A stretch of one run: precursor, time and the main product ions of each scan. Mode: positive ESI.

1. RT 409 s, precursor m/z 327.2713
+++ 40-100%: 95.0159. ++ 10-40%: 327.2722,77.0056. + 0-10%: 96.0150,113.0265,97.1012,95.0855,118.0319,83.0856,81.0700,98.9842,97.0128,309.2600,310.3093,109.0317,119.0858,109.1012.

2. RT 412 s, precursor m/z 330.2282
+++ 40-100%: 171.0139. ++ 10-40%: 239.1129,307.2112,155.0191,172.0137,153.0033,223.1182. + 0-10%: 240.1142,308.2129,91.0542,173.0100,149.0598,221.1022,240.2686,241.1096,95.0159,224.1194,97.0127.

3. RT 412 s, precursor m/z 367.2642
+++ 40-100%: 367.2643. + 0-10%: 89.0599,195.1228,199.1720.

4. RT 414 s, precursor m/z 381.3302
+++ 40-100%: 381.3298. ++ 10-40%: 145.0428,129.0479. + 0-10%: 363.3191,365.2962,131.0272,364.3217,171.1382,347.2882,146.0430,113.0165,366.3007,147.0220,130.0485,89.0598,95.0160,348.2917,345.2735,123.1168.

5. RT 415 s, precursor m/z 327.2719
+++ 40-100%: 95.0160. ++ 10-40%: 327.2742,77.0056. + 0-10%: 96.0152,113.0264,98.9842,81.0701,97.1014,95.0857,118.0319,83.0856,97.0128,309.2596,310.3103,109.1012,89.0597.

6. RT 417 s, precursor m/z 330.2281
+++ 40-100%: 171.0140. ++ 10-40%: 239.1129,155.0190,307.2113,172.0137,153.0033. + 0-10%: 223.1183,240.1142,308.2131,173.0099,221.1025,149.0598,224.1194,156.0186,241.1103.

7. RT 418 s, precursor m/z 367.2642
+++ 40-100%: 367.2642. + 0-10%: 89.0599,195.1226,199.1692,133.0874,85.1023.

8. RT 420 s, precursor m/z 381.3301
+++ 40-100%: 381.3297. ++ 10-40%: 145.0428,129.0478. + 0-10%: 363.3188,365.2968,131.0271,364.3217,347.2881,171.1382,146.0434,366.3008,147.0221,113.0165,130.0490,95.0160,89.0598,348.2910,345.2727.

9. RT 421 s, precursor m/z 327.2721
+++ 40-100%: 95.0159. ++ 10-40%: 327.2750,77.0056. + 0-10%: 129.0182,98.9842,96.0151,95.0856,81.0700,157.0134,113.0264,118.0317,97.1012,83.0857,117.0365,139.0027,109.1014,97.0129,185.0808,131.0523.

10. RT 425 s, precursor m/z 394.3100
+++ 40-100%: 227.2007. ++ 10-40%: 89.0598,195.1227,228.2040,133.0859. + 0-10%: 85.1013,377.3327,107.0703,196.1288,151.0984,149.0253,177.1148.

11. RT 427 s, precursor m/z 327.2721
+++ 40-100%: 95.0160. ++ 10-40%: 327.2762,129.0183,77.0056. + 0-10%: 98.9841,157.0134,81.0701,95.0856,113.0266,96.0150,117.0369,97.1013,131.0523,118.0319,83.0857,185.0807,139.0026,97.0127,109.1015,145.0686,89.0597,310.3142.

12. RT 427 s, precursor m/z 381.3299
+++ 40-100%: 381.3297. ++ 10-40%: 145.0428,129.0478. + 0-10%: 363.3192,365.2964,131.0271,364.3215,347.2880,171.1380,146.0431,113.0166,366.3019,147.0223,359.0281,95.0159,130.0484,348.2898,147.0391,89.0597.

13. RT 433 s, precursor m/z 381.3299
+++ 40-100%: 381.3299. ++ 10-40%: 145.0428,129.0479. + 0-10%: 363.3192,365.2970,131.0273,364.3221,347.2881,171.1380,146.0432,366.3016,113.0166,147.0220,130.0486,95.0160,348.2905,345.2728.

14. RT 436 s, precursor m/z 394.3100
+++ 40-100%: 227.2007. ++ 10-40%: 228.2041,89.0598. + 0-10%: 195.1226,133.0875,227.1696,85.1020,353.2882.

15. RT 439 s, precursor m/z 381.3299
+++ 40-100%: 381.3298. ++ 10-40%: 145.0428,129.0478. + 0-10%: 363.3190,365.2969,364.3219,131.0272,347.2880,146.0425,366.3015,171.1380,147.0220,113.0166,348.2911,130.0480,95.0159,345.2738,147.0384.

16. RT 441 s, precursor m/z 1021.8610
+++ 40-100%: 1021.8612. + 0-10%: 184.0752,691.5603,914.3126,819.7449,374.1600,167.9008,89.9289.

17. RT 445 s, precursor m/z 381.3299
+++ 40-100%: 381.3297. ++ 10-40%: 145.0428,129.0478. + 0-10%: 363.3190,365.2967,364.3217,131.0272,347.2878,146.0435,171.1378,147.0221,366.3009,113.0165,95.0159,348.2910,130.0484.

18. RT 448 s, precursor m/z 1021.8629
+++ 40-100%: 1021.8618. + 0-10%: 863.0864,658.8792,434.9500,141.9975,183.8070,284.0187,109.8776,296.6800,224.2327.

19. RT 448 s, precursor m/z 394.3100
+++ 40-100%: 227.2006. ++ 10-40%: 228.2040,89.0598. + 0-10%: 394.3110,195.1224,133.0876,227.1795,353.2897,85.1021.

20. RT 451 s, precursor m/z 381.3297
+++ 40-100%: 381.3297. ++ 10-40%: 145.0428,129.0478. + 0-10%: 363.3188,365.2971,364.3216,131.0271,347.2882,171.1380,147.0220,113.0165,146.0438,366.3005,95.0158,130.0490,348.2917,345.2734.

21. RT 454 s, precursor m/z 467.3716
+++ 40-100%: 467.3714,226.2531. ++ 10-40%: 269.2471,254.2841,241.2158,449.2340,244.2635. + 0-10%: 272.2942,89.0598,450.2359,133.0875,227.2599,379.3212,451.2390,171.0161,226.2330,255.2912,426.2230,270.2546,85.1019,83.0862,128.9547,255.2339,177.1136,451.3599,81.0705,95.0860,97.1020.

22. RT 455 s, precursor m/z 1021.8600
+++ 40-100%: 1021.8622. + 0-10%: 230.8287,194.7700,331.3608,86.0968,440.3174.

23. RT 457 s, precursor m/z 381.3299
+++ 40-100%: 381.3299. ++ 10-40%: 145.0429,129.0479. + 0-10%: 363.3193,365.2971,364.3221,131.0272,347.2878,171.1381,147.0223,113.0166,146.0437,366.3012,95.0159,348.2912,130.0484.

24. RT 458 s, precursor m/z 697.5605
+++ 40-100%: 455.2983. ++ 10-40%: 456.2999,697.5563,188.0295,311.2941,457.3086. + 0-10%: 215.0558,89.0604,680.5593,469.3201,312.3002,511.3686,83.0863,679.5535,133.0875,95.0862,484.3364,319.7723,283.2663.

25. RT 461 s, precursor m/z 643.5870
+++ 40-100%: 171.0141. ++ 10-40%: 155.0192,89.0607,153.0054,391.3125,133.0876. + 0-10%: 172.0165,95.0864,447.3551,392.3105,81.0705,226.9529,177.1134,97.1020,109.1021,626.0744,85.1020,194.0307.

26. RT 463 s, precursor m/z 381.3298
+++ 40-100%: 381.3297. ++ 10-40%: 145.0428,129.0478. + 0-10%: 363.3192,365.3058,171.1380,131.0272,364.3221,347.2883,147.0224,366.3000,146.0456,130.0521,95.0160,348.2917,359.0293,113.0177,116.1081,345.2801,89.0606.

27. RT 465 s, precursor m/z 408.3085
+++ 40-100%: 250.1776,81.0187,94.0263. ++ 10-40%: 221.1751,266.1722,251.1810,150.0891,164.1047,206.1516,178.1202,236.1622,192.1357,136.0733,108.0420. + 0-10%: 248.1618,122.0577,222.1798,267.1758,184.0733,220.1672,406.2932,362.3028,89.0598,179.1259,95.0346,137.0815,113.0083,195.1224,199.1695,207.1547,165.1095,249.1667,264.2692,133.0858.

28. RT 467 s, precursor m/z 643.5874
+++ 40-100%: 171.0140,643.5823. ++ 10-40%: 155.0190,391.3055,172.0166,153.0052. + 0-10%: 89.0608,392.3144,95.0862,81.0704,133.0876,393.3112,407.3087,156.0202,173.0126.

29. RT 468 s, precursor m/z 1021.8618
+++ 40-100%: 1021.8624. + 0-10%: 568.3942,950.5849,91.9239,620.8154,283.9487,357.0315.

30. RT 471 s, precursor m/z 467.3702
+++ 40-100%: 467.3708. ++ 10-40%: 226.2531,254.2842,269.2473,241.2161. + 0-10%: 244.2633,272.2946,89.0597,449.2326,133.0875,368.3596,227.2601,255.2913,226.2328,85.1022,95.0865,81.0707,450.2422,239.1512,270.2530,177.1144,311.2986,109.1020.

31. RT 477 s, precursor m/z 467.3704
+++ 40-100%: 467.3710. ++ 10-40%: 226.2531,269.2471,254.2844. + 0-10%: 241.2162,244.2635,272.2944,89.0597,449.2318,226.2330,133.0874,427.3250,227.2591,95.0862,255.2904,270.2534,81.0709,85.1017,450.2407.

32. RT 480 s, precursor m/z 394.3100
+++ 40-100%: 227.2009. ++ 10-40%: 394.3090,228.2042,89.0599. + 0-10%: 353.2850,195.1229,133.0876,227.1797,85.1022,354.2915.

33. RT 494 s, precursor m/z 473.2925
+++ 40-100%: 171.0141,473.2923. ++ 10-40%: 229.0021,433.2985,239.1130,155.0213,172.0140. + 0-10%: 153.0056,214.9884,221.1046,247.0148,434.3052,200.9545,389.2929,251.0495,447.3521,267.0923,101.0606,213.0097,240.1176,169.0361,113.0607,281.1094,81.0707,318.1478,232.9974,217.9584,95.0862.

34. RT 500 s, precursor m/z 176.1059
+++ 40-100%: 176.1058,135.0791,82.0527. ++ 10-40%: 134.0714,119.0492,95.0604,136.0882,94.0527,161.0823,135.0687,108.0683. + 0-10%: 120.0559,93.0448,91.0544,83.0613,88.0215,153.0896,136.0756,137.0836,148.0891,96.0692,107.9679,122.0726,110.0722,83.0566,149.0836,135.0586,81.0455,149.0970,107.0611,109.0406,109.0771.

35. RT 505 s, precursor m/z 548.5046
+++ 40-100%: 548.5106,300.2891,282.2787. ++ 10-40%: 81.0701,95.0856,210.1851,301.2917,292.2631,89.0598,283.2826,270.2791,109.1011,250.2571,97.1013. + 0-10%: 264.2727,83.0864,447.3570,121.1027,135.1184,133.0872,100.0769,252.2722,93.0708,107.0865,85.1021,137.1339,149.1342,142.1241,119.0862,294.2449,211.1904,123.1179,111.1179,298.3503,227.2138,117.0921.

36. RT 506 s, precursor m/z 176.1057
+++ 40-100%: 176.1058,135.0791,82.0527,134.0713. ++ 10-40%: 95.0604,119.0492,94.0526,161.0821,135.0686,136.0875,108.0682,120.0556. + 0-10%: 93.0448,83.0613,96.0687,137.0840,153.0917,88.0217,136.0747,91.0542,107.0606,81.0449,83.0566,148.0890,122.0724,149.0842,150.1048,110.0724,149.0959,135.0584,108.0568,109.0774.

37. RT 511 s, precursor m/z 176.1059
+++ 40-100%: 176.1059,135.0792,82.0528. ++ 10-40%: 134.0714,95.0605,94.0527,161.0823,119.0493. + 0-10%: 120.0557,108.0682,136.0855,93.0449,153.0897,83.0606,148.0870,137.0823,96.0687,88.0217,110.0714,83.0560,149.0823,107.0606,136.0742,109.0399,91.0545,109.0769,149.0949,122.0714,160.0875,81.0450,107.9668,150.1026,108.0557.

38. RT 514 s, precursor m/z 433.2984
+++ 40-100%: 229.0015,433.2980,247.0122. ++ 10-40%: 214.9861,213.0069,232.9965,281.1055,197.0117,230.0016,119.0856,311.2945,267.0896,297.0999,248.9911,198.9912. + 0-10%: 299.0838,283.0892,393.3056,248.0164,230.9839,214.0099,234.0003,135.0819,231.0206,282.1104,228.9804,89.0603,215.9882,284.0889,198.0141,268.0933,217.0043,317.0950,231.0018,120.0898.

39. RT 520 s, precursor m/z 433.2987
+++ 40-100%: 229.0016,433.2988,247.0119. ++ 10-40%: 214.9859,213.0066,232.9964,281.1056,197.0119,267.0898,230.0020,297.1006,283.0893. + 0-10%: 248.0123,248.9945,198.9911,119.0858,215.9895,299.0840,231.0023,214.0101,233.9997,231.0205,89.0606,311.2988,230.9823,228.9799,282.1080,393.3023,198.0134,135.0818,217.0051,120.0901.

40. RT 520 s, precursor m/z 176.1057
+++ 40-100%: 176.1059,135.0792,82.0528,134.0714. ++ 10-40%: 95.0605,94.0527,161.0823,108.0683. + 0-10%: 120.0557,136.0853,153.0898,93.0448,83.0606,137.0822,96.0687,148.0870,136.0742,109.0397,119.0492,83.0560,110.0714,109.0767,149.0822,122.0714,81.0449,97.0762.

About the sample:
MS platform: Q Exactive
Sample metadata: run type: blank
Data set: hair follicles propimycin detection
Repository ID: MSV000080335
